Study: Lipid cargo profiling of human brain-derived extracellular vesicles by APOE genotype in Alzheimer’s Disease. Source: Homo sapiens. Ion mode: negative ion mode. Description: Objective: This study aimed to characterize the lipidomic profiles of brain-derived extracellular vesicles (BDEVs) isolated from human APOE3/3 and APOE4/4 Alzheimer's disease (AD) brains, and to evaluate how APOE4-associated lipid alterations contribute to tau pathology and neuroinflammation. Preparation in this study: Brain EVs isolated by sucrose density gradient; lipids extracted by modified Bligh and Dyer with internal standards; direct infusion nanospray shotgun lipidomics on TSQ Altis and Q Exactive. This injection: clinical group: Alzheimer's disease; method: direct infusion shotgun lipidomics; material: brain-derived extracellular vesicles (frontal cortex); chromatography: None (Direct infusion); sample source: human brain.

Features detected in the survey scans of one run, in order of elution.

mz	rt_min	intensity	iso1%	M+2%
843.597	0.13	1.7e5	-	-
811.569	0.13	1.3e5	-	-
647.467	0.13	1.1e5	-	-
830.555	0.13	1.0e5	-	-
776.438	0.13	1.0e5	-	-
805.543	0.13	9.2e4	-	-
650.368	0.13	8.3e4	-	-
838.596	0.15	1.1e5	-	-
806.533	0.16	1.7e5	-	-
803.528	0.16	1.5e5	-	-
817.505	0.17	9.2e4	-	-
739.534	0.17	1.6e5	-	-
658.573	0.17	1.4e5	-	-
695.415	0.17	1.3e5	-	-
641.351	0.17	1.1e5	-	-
697.611	0.18	2.1e5	-	-
850.559	0.18	2.0e5	-	-
714.501	0.18	1.6e5	-	-
893.539	0.18	9.7e4	-	-
752.534	0.18	9.4e4	-	-
614.529	0.18	7.8e4	-	-
869.555	0.19	7.8e4	-	-
703.521	0.20	1.8e5	-	-
729.564	0.20	1.7e5	-	-
741.505	0.20	1.4e5	-	-
769.504	0.20	1.4e5	-	-
889.582	0.20	1.3e5	-	-
818.550	0.20	1.1e5	-	-
781.573	0.20	1.1e5	-	-
799.533	0.20	9.9e4	-	-
669.580	0.20	9.2e4	-	-
622.373	0.20	8.7e4	-	-
856.499	0.20	8.1e4	-	-
659.551	0.21	2.0e5	-	-
818.490	0.21	1.9e5	58	-
878.669	0.21	1.8e5	-	-
987.843	0.21	1.8e5	-	-
875.613	0.21	1.8e5	-	-
777.565	0.21	1.8e5	-	-
842.628	0.21	1.7e5	-	-
738.504	0.21	1.7e5	59	-
795.519	0.21	1.7e5	63	-
819.520	0.21	1.6e5	-	-
914.586	0.21	1.4e5	-	-
844.608	0.21	1.4e5	-	-
814.526	0.21	1.4e5	-	-
757.503	0.21	1.3e5	-	-
890.685	0.21	1.3e5	-	-
943.804	0.21	1.3e5	-	-
880.499	0.21	1.2e5	-	-
881.520	0.21	1.2e5	-	-
784.512	0.21	1.2e5	-	-
882.515	0.21	1.2e5	-	-
726.946	0.21	1.1e5	-	-
876.652	0.21	1.1e5	-	-
807.537	0.21	1.0e5	-	-
918.836	0.21	1.0e5	-	-
634.337	0.21	9.4e4	-	-
821.536	0.22	1.8e5	-	-
744.519	0.22	1.8e5	56	-
675.942	0.22	1.8e5	68	-
822.529	0.22	1.7e5	-	-
760.552	0.22	1.5e5	56	-
917.542	0.22	1.3e5	-	-
851.564	0.22	1.2e5	-	-
901.547	0.22	1.2e5	-	-
560.455	0.22	1.1e5	-	-
872.640	0.22	1.1e5	-	-
850.524	0.22	9.7e4	-	-
878.632	0.22	9.4e4	-	-
687.608	0.22	9.0e4	-	-
804.516	0.22	9.0e4	-	-
833.649	0.22	8.9e4	-	-
872.533	0.22	8.1e4	-	-
783.537	0.22	8.0e4	-	-
602.519	0.23	2.1e5	-	-
749.532	0.23	1.6e5	-	-
807.503	0.23	1.4e5	-	-
739.509	0.23	1.2e5	-	-
681.524	0.23	1.1e5	-	-
715.004	0.23	1.0e5	-	-
592.362	0.23	8.7e4	-	-
828.539	0.23	8.7e4	-	-
837.623	0.23	8.4e4	-	-
820.514	0.23	2.1e5	-	-
775.534	0.23	2.0e5	-	-
825.933	0.23	1.9e5	-	-
767.543	0.23	1.6e5	-	-
898.509	0.23	1.2e5	-	-
778.539	0.23	1.1e5	-	-
801.566	0.23	1.1e5	-	-
729.528	0.23	1.0e5	-	-
658.573	0.23	1.0e5	-	-
793.559	0.23	9.8e4	-	-
726.481	0.23	9.8e4	-	-
617.948	0.23	9.3e4	-	-
859.629	0.23	9.2e4	-	-
830.629	0.23	9.0e4	-	-
581.435	0.23	8.4e4	-	-
560.300	0.23	7.5e4	-	-
804.540	0.24	1.5e5	-	-
756.556	0.24	1.1e5	-	-
705.436	0.24	1.0e5	-	-
752.560	0.24	8.7e4	-	-
693.446	0.24	8.2e4	-	-
808.512	0.27	7.3e4	-	-
876.937	0.27	6.0e4	-	-
743.442	0.28	7.0e4	-	-
846.622	0.28	6.9e4	-	-
690.946	0.28	6.5e4	-	-
669.580	0.28	6.1e4	-	-
749.533	0.29	1.3e5	-	-
837.624	0.29	9.3e4	-	-
898.509	0.32	8.6e4	-	-
776.943	0.32	7.1e4	-	-
902.548	0.32	6.8e4	-	-
567.437	0.32	6.3e4	-	-
820.514	0.33	1.3e5	-	-
772.523	0.33	1.1e5	-	-
852.506	0.33	9.3e4	-	-
647.466	0.33	9.2e4	-	-
764.538	0.33	8.6e4	-	-
737.511	0.33	7.7e4	-	-
614.529	0.33	6.7e4	-	-
799.566	0.33	5.9e4	-	-
688.950	0.33	5.1e4	-	-
727.005	0.34	2.0e5	-	-
725.997	0.34	1.7e5	-	-
564.295	0.34	8.3e4	-	-
826.490	0.34	6.5e4	-	-
650.368	0.34	6.3e4	-	-
703.520	0.35	1.4e5	-	-
806.533	0.35	1.3e5	-	-
593.451	0.35	1.0e5	-	-
758.935	0.35	1.0e5	-	-
580.964	0.35	9.9e4	-	-
610.452	0.35	9.2e4	-	-
634.949	0.35	7.8e4	-	-
634.337	0.35	7.5e4	-	-
784.511	0.35	7.3e4	-	-
900.526	0.35	6.6e4	-	-
828.539	0.35	6.4e4	-	-
554.954	0.36	7.8e4	-	-
852.577	0.37	2.1e5	-	-
884.538	0.37	1.8e5	-	-
759.942	0.37	1.7e5	-	-
676.948	0.37	1.1e5	-	-
854.936	0.37	9.9e4	-	-
880.500	0.37	9.1e4	-	-
608.953	0.37	8.5e4	-	-
812.509	0.37	8.0e4	-	-
683.503	0.37	7.2e4	-	-
876.652	0.37	6.3e4	-	-
808.932	0.37	1.2e5	-	-
715.005	0.37	1.1e5	-	-
749.533	0.37	1.1e5	-	-
808.528	0.37	1.0e5	-	-
828.578	0.37	9.4e4	-	-
773.554	0.37	8.1e4	-	-
941.923	0.37	8.1e4	-	-
823.532	0.37	8.0e4	-	-
926.429	0.37	7.5e4	-	-
843.632	0.37	6.5e4	-	-
859.627	0.37	5.8e4	-	-
826.435	0.39	8.6e4	-	-
860.675	0.39	8.6e4	-	-
641.351	0.39	7.2e4	-	-
756.556	0.39	7.1e4	-	-
632.492	0.39	7.1e4	-	-
761.554	0.39	6.5e4	-	-
846.623	0.39	5.8e4	-	-
724.989	0.41	1.1e5	-	-
818.629	0.41	7.8e4	-	-
708.939	0.41	6.9e4	-	-
936.940	0.41	5.9e4	-	-
843.436	0.41	5.6e4	-	-
781.573	0.45	4.4e4	-	-
658.951	0.45	4.3e4	-	-
739.508	0.48	1.1e5	-	-
710.447	0.48	1.1e5	-	-
938.834	0.48	9.7e4	-	-
851.564	0.48	8.9e4	-	-
658.572	0.48	8.6e4	-	-
556.305	0.48	8.3e4	-	-
690.946	0.48	8.1e4	-	-
760.443	0.48	8.0e4	-	-
634.949	0.48	7.9e4	-	-
917.542	0.48	7.9e4	-	-
725.514	0.48	7.6e4	-	-
788.583	0.48	6.9e4	-	-
767.939	0.48	6.5e4	-	-
819.492	0.48	6.3e4	-	-
737.510	0.48	6.3e4	-	-
991.919	0.49	1.0e5	-	-
909.931	0.49	8.5e4	-	-
667.945	0.49	7.9e4	-	-
717.942	0.49	7.6e4	-	-
620.945	0.49	6.1e4	-	-
759.942	0.50	2.1e5	-	-
858.929	0.50	1.5e5	-	-
676.949	0.50	1.3e5	-	-
792.555	0.50	1.2e5	-	-
776.438	0.50	1.2e5	71	-
743.442	0.50	1.1e5	-	-
660.449	0.50	1.0e5	-	-
941.923	0.50	1.0e5	-	-
798.553	0.50	9.5e4	-	-
758.935	0.50	9.3e4	-	-
876.432	0.50	7.9e4	-	-
843.632	0.50	7.8e4	-	-
558.956	0.50	7.7e4	-	-
575.948	0.50	7.3e4	-	-
918.836	0.50	7.1e4	-	-
846.623	0.50	6.8e4	-	-
833.649	0.50	6.2e4	-	-
588.956	0.50	6.1e4	-	-
891.929	0.50	5.7e4	-	-
573.495	0.51	6.4e4	-	-
604.951	0.51	5.2e4	-	-
870.930	0.51	5.0e4	-	-
886.925	0.52	2.9e4	-	-
675.942	0.53	2.1e5	-	-
925.927	0.53	2.0e5	-	-
975.923	0.53	1.5e5	-	-
744.520	0.53	1.4e5	-	-
693.445	0.53	1.3e5	-	-
856.538	0.53	1.2e5	-	-
593.451	0.53	1.0e5	-	-
835.569	0.53	9.6e4	-	-
797.534	0.53	8.4e4	-	-
826.435	0.53	8.0e4	-	-
723.498	0.53	6.8e4	-	-
705.436	0.53	6.8e4	-	-
876.936	0.53	6.2e4	-	-
703.520	0.54	1.3e5	-	-
749.533	0.54	1.3e5	-	-
727.529	0.54	1.1e5	-	-
715.004	0.54	1.0e5	-	-
780.517	0.54	1.0e5	-	-
838.595	0.54	8.0e4	-	-
671.466	0.54	5.9e4	-	-
678.909	0.54	5.9e4	-	-
830.629	0.54	5.7e4	-	-
725.997	0.56	1.7e5	-	-
933.536	0.56	1.6e5	-	-
836.621	0.56	1.1e5	-	-
976.425	0.56	7.5e4	-	-
635.337	0.56	7.5e4	-	-
661.547	0.56	5.3e4	-	-
725.477	0.57	1.5e5	-	-
843.596	0.57	1.2e5	-	-
837.624	0.57	1.1e5	-	-
800.510	0.57	9.0e4	-	-
742.498	0.57	8.2e4	-	-
949.530	0.57	8.1e4	-	-
655.563	0.57	6.4e4	-	-
764.537	0.57	5.8e4	-	-
891.671	0.57	4.8e4	-	-
704.945	0.58	4.5e4	-	-
658.950	0.59	6.8e4	-	-
627.533	0.59	6.0e4	-	-
620.945	0.59	5.4e4	-	-
845.568	0.60	7.6e4	-	-
986.917	0.60	6.7e4	-	-
776.943	0.60	6.5e4	-	-
652.480	0.61	2.6e4	-	-
898.510	0.63	1.0e5	-	-
823.532	0.63	8.6e4	-	-
859.629	0.63	6.2e4	-	-
818.490	0.64	1.4e5	50	-
791.542	0.64	8.5e4	-	-
738.541	0.64	1.9e5	-	-
712.487	0.64	1.5e5	-	-
865.574	0.64	1.3e5	-	-
619.417	0.64	1.3e5	-	-
821.631	0.64	1.1e5	-	-
728.525	0.64	1.1e5	-	-
596.357	0.64	1.1e5	-	-
819.520	0.64	1.1e5	-	-
889.583	0.64	1.1e5	-	-
617.948	0.64	9.8e4	-	-
798.532	0.64	9.7e4	-	-
830.520	0.64	9.6e4	-	-
919.676	0.64	8.8e4	-	-
808.527	0.64	8.3e4	-	-
949.530	0.64	8.2e4	-	-
653.493	0.64	7.9e4	-	-
832.609	0.64	7.5e4	-	-
660.554	0.64	7.4e4	-	-
819.538	0.64	6.4e4	-	-
588.494	0.65	2.2e5	-	-
900.625	0.65	2.2e5	46	-
728.562	0.65	2.2e5	-	-
809.518	0.65	2.1e5	-	-
701.532	0.65	2.1e5	-	-
810.567	0.65	2.0e5	-	-
754.539	0.65	2.0e5	49	-
787.570	0.65	2.0e5	-	-
767.520	0.65	2.0e5	-	-
697.611	0.65	2.0e5	-	-
710.623	0.65	1.8e5	-	-
861.663	0.65	1.8e5	-	-
713.495	0.65	1.7e5	74	-
685.610	0.65	1.7e5	-	-
930.635	0.65	1.7e5	52	-
778.577	0.65	1.7e5	-	-
658.527	0.65	1.7e5	-	-
812.582	0.65	1.7e5	-	-
775.534	0.65	1.6e5	-	-
554.866	0.65	1.5e5	-	-
975.924	0.65	1.5e5	-	-
863.613	0.65	1.5e5	-	-
703.520	0.65	1.5e5	-	-
782.533	0.65	1.5e5	-	-
859.535	0.65	1.5e5	-	-
631.544	0.65	1.5e5	-	-
806.532	0.65	1.5e5	-	-
763.570	0.65	1.4e5	-	-
851.639	0.65	1.4e5	-	-
844.535	0.65	1.3e5	64	-
686.270	0.65	1.3e5	-	-
728.012	0.65	1.3e5	-	-
842.629	0.65	1.3e5	49	-
826.517	0.65	1.3e5	-	-
858.626	0.65	1.2e5	-	-
654.560	0.65	1.2e5	-	-
760.552	0.65	1.2e5	-	-
739.534	0.65	1.2e5	-	-
764.560	0.65	1.2e5	-	-
738.504	0.65	1.2e5	-	-
674.268	0.65	1.1e5	-	-
773.554	0.65	1.1e5	-	-
582.284	0.65	1.1e5	-	-
627.476	0.65	1.1e5	-	-
737.493	0.65	1.1e5	-	-
727.493	0.65	1.1e5	-	-
741.505	0.65	1.0e5	-	-
751.529	0.65	1.0e5	-	-
724.989	0.65	1.0e5	-	-
558.333	0.65	1.0e5	-	-
911.567	0.65	9.6e4	-	-
817.539	0.65	9.2e4	-	-
651.389	0.65	8.9e4	-	-
909.931	0.65	8.7e4	-	-
671.595	0.65	8.5e4	-	-
599.321	0.65	8.5e4	-	-
647.466	0.65	8.1e4	-	-
601.323	0.65	7.8e4	-	-
830.555	0.65	7.5e4	-	-
782.569	0.65	7.2e4	-	-
822.539	0.65	6.1e4	-	-
570.879	0.65	6.0e4	-	-
776.557	0.66	2.2e5	-	-
832.645	0.66	1.3e5	-	-
717.528	0.66	1.2e5	-	-
567.951	0.66	1.1e5	-	-
723.498	0.66	9.2e4	-	-
805.543	0.66	8.4e4	-	-
879.671	0.66	8.3e4	-	-
746.510	0.66	8.3e4	-	-
658.573	0.66	7.5e4	-	-
890.603	0.68	1.1e5	-	-
714.500	0.68	1.1e5	-	-
882.514	0.68	8.8e4	-	-
807.537	0.68	7.8e4	-	-
860.538	0.68	6.8e4	-	-
650.368	0.68	6.8e4	-	-
725.939	0.69	2.2e5	-	-
772.551	0.69	2.1e5	-	-
842.934	0.69	2.0e5	-	-
740.501	0.69	2.0e5	-	-
745.504	0.69	2.0e5	-	-
863.640	0.69	2.0e5	-	-
631.489	0.69	2.0e5	-	-
933.536	0.69	2.0e5	55	-
693.472	0.69	1.9e5	44	-
796.561	0.69	1.9e5	76	55
580.326	0.69	1.8e5	-	-
913.582	0.69	1.7e5	-	-
780.569	0.69	1.6e5	-	-
875.613	0.69	1.5e5	-	-
822.528	0.69	1.5e5	-	-
833.520	0.69	1.5e5	-	-
764.522	0.69	1.5e5	46	-
909.641	0.69	1.5e5	-	-
558.284	0.69	1.4e5	-	-
556.318	0.69	1.4e5	-	-
795.519	0.69	1.4e5	-	-
935.672	0.69	1.4e5	-	-
942.928	0.69	1.4e5	-	-
754.576	0.69	1.4e5	-	-
636.352	0.69	1.4e5	-	-
797.534	0.69	1.3e5	-	-
744.520	0.69	1.3e5	49	-
820.515	0.69	1.3e5	-	-
721.504	0.69	1.3e5	-	-
844.608	0.69	1.2e5	-	-
712.989	0.69	1.2e5	-	-
729.545	0.69	1.2e5	-	-
757.504	0.69	1.2e5	-	-
